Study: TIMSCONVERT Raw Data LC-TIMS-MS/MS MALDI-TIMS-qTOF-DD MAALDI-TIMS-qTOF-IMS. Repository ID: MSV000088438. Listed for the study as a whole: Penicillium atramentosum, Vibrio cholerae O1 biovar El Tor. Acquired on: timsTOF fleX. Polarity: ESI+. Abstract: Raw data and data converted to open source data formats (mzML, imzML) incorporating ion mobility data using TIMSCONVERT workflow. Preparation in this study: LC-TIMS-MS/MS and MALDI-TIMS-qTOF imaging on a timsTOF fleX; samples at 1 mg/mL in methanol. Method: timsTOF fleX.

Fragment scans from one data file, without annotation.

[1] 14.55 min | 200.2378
m/z	Abundance %
116.144	5
116.146	12
117.148	1
200.239	74
200.241	100

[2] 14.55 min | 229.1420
m/z	Abundance %
229.039	1
229.046	2
229.142	100
229.144	69
229.147	26

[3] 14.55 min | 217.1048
m/z	Abundance %
217.000	1
217.105	16
217.107	100
217.109	56
217.112	16

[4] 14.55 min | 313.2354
m/z	Abundance %
147.100	5
155.116	8
174.058	4
230.143	4
245.113	4
247.094	6
313.233	24
313.236	89
313.239	100

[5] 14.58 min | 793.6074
m/z	Abundance %
101.071	5
128.144	5
129.150	4
130.161	100
131.165	13
132.104	4
132.163	4
563.469	3
657.619	4
745.624	3
791.581	4
791.634	4
793.610	5

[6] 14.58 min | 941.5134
m/z	Abundance %
97.007	6
107.972	5
111.118	18
117.093	9
123.943	9
133.089	22
417.803	12
641.517	7
808.517	8
856.483	8
870.497	3
938.568	7
939.468	10
939.546	10
939.551	4
939.701	7
941.514	20
941.518	19
941.523	100

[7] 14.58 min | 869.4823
m/z	Abundance %
101.096	14
101.098	16
115.111	10
115.113	19
115.114	15
115.116	15
117.091	14
117.093	11
117.096	13
127.080	12
147.103	11
230.050	2
421.237	7
607.328	10
735.415	2
809.456	7
857.565	6
859.612	5
860.627	9
864.521	10
864.530	6
867.562	6
869.476	14
869.481	35
869.486	100
869.495	21

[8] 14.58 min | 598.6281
m/z	Abundance %
130.159	15
538.540	14
598.624	19
598.628	100
598.632	46
598.635	79

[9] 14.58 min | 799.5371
m/z	Abundance %
133.087	43
173.156	60
209.105	57
408.239	54
513.809	76
722.135	25
774.560	24
780.187	73
780.518	54
780.527	94
780.531	77
780.849	63
780.858	68
785.865	58
788.463	29
789.995	64
791.763	88
793.449	49
794.220	86
794.433	20
795.191	66
795.200	74
796.564	56
797.037	43
797.059	100
797.358	9
797.577	56

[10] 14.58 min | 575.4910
m/z	Abundance %
194.119	6
388.353	6
418.365	2
523.526	4
531.412	3
575.491	100

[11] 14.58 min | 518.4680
m/z	Abundance %
111.093	9
198.147	1
198.149	2
198.153	3
211.183	7
211.187	10
308.294	5
445.322	6
518.462	30
518.465	15
518.469	19
518.472	100

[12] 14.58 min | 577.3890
m/z	Abundance %
121.062	12
153.097	13
450.332	9
577.396	100

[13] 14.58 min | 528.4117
m/z	Abundance %
114.101	24
133.091	31
173.056	34
265.174	27
267.169	5
327.196	30
362.168	21
371.225	20
371.231	23
371.234	21
371.237	20
372.233	18
372.236	12
424.343	10
463.209	13
481.254	14
511.376	24
511.380	26
511.383	19
511.390	49
512.381	15
512.399	16
512.402	24
515.978	5
528.404	14
528.408	100
528.411	59
528.418	38

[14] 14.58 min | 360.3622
m/z	Abundance %
360.339	4
360.363	100
360.369	19
360.372	14
360.375	20

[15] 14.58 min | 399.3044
m/z	Abundance %
271.154	29
331.213	51
359.302	29
399.303	14
399.310	100

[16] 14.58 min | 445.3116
m/z	Abundance %
130.161	5
206.942	3
215.128	3
372.194	1
377.207	4
445.316	100

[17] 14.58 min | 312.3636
m/z	Abundance %
312.328	4
312.333	2
312.359	14
312.361	26
312.364	37
312.367	100

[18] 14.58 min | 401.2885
m/z	Abundance %
123.025	6
169.053	5
200.084	5
244.104	4
300.172	4
300.180	4
401.286	27
401.289	100
401.292	77

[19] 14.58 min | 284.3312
m/z	Abundance %
284.121	2
284.329	15
284.331	62
284.334	100

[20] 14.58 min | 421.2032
m/z	Abundance %
213.014	17
287.026	6
288.120	27
293.101	28
347.176	14
357.047	6
375.169	24
421.201	38
421.204	100
421.208	69

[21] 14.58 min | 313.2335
m/z	Abundance %
100.115	11
176.130	10
245.118	7
313.233	34
313.236	100

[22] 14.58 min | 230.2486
m/z	Abundance %
212.236	21
212.240	11
230.246	66
230.249	100
230.251	41

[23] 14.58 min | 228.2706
m/z	Abundance %
116.144	46
116.146	11
228.267	66
228.270	48
228.272	80
228.275	100

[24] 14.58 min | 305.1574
m/z	Abundance %
116.912	7
126.977	4
170.967	12
305.156	35
305.159	92
305.161	100

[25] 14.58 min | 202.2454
m/z	Abundance %
116.144	30
117.149	44
202.247	100

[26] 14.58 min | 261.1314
m/z	Abundance %
260.118	9
260.156	10
261.134	100
261.136	74
261.164	9

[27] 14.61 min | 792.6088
m/z	Abundance %
96.091	8
127.151	7
128.146	10
129.105	10
130.159	35
130.161	100
130.163	89
130.166	19
131.163	8
132.168	7
251.204	6
255.233	8
493.355	5
534.385	6
559.522	4
651.518	4
706.072	4
790.528	6
790.599	7
790.630	9
790.661	5
792.604	11
792.608	11
792.617	4

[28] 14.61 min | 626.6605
m/z	Abundance %
625.880	1
626.014	3
626.663	100
626.671	28
626.746	6
627.015	2

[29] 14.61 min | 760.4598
m/z	Abundance %
99.082	30
103.076	20
105.069	16
105.072	23
105.074	23
119.087	38
131.077	18
133.092	21
157.128	24
159.081	26
163.117	22
266.176	10
270.223	34
428.271	16
549.379	22
609.335	16
637.381	18
727.803	29
741.410	18
741.737	26
758.504	37
760.459	18
760.468	100

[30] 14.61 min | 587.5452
m/z	Abundance %
129.107	25
130.163	30
363.354	18
587.552	100

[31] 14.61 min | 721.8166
m/z	Abundance %
103.078	18
111.041	15
117.093	16
139.074	16
272.704	17
301.221	23
401.954	16
403.873	15
439.297	17
480.004	14
567.388	14
569.638	13
700.716	15
704.959	27
718.827	14
719.229	13
719.717	15
719.946	14
720.171	22
720.175	26
720.183	13
721.813	42
721.817	54
721.821	100
721.825	36

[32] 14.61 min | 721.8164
m/z	Abundance %
111.048	15
117.095	27
173.156	15
272.201	28
329.235	19
452.965	15
476.341	13
719.225	13
719.509	23
719.717	15
719.836	59
719.971	14
720.171	65
720.226	35
721.813	35
721.821	100

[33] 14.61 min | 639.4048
m/z	Abundance %
101.018	2
105.074	17
110.034	14
130.035	10
167.117	6
173.121	15
414.691	6
470.160	10
471.199	8
533.140	7
561.400	7
572.364	4
573.340	11
581.317	4
615.431	2
637.393	22
637.457	13
639.410	100

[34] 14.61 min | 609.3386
m/z	Abundance %
482.212	1
494.100	1
607.335	1
609.339	26
609.343	100
609.347	39

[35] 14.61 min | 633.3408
m/z	Abundance %
111.044	7
112.052	8
147.103	7
156.078	10
156.082	5
186.090	10
215.093	11
387.217	6
411.210	7
431.266	7
500.277	1
552.380	12
573.302	7
604.239	8
631.312	5
631.328	12
633.338	19
633.342	19
633.346	100

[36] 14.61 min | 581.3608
m/z	Abundance %
341.125	15
579.402	16
581.367	100

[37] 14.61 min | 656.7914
m/z	Abundance %
100.088	19
115.077	19
115.113	33
117.093	30
126.138	19
173.154	17
173.158	18
185.134	27
210.114	20
214.158	15
214.162	35
243.177	36
243.182	14
243.187	16
272.191	25
285.863	25
341.294	18
371.240	17
372.291	19
446.327	15
507.157	15
510.340	19
514.368	19
595.365	17
638.419	19
638.423	20
638.431	20
642.382	20
655.085	21
655.121	18
655.149	23
656.789	88
656.793	62
656.797	28
656.801	100

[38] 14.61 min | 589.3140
m/z	Abundance %
516.208	25
520.151	13
531.230	15
543.016	5
587.299	20
589.308	41
589.319	100

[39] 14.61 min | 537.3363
m/z	Abundance %
96.057	5
105.072	6
116.025	6
127.037	6
171.064	2
185.117	5
186.088	6
309.172	6
322.165	6
433.296	5
471.158	2
535.383	5
537.334	16
537.337	46
537.341	100

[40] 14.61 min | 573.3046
m/z	Abundance %
112.051	18
132.990	21
214.088	3
257.193	25
333.229	4
489.226	9
527.144	14
571.295	14
573.302	100
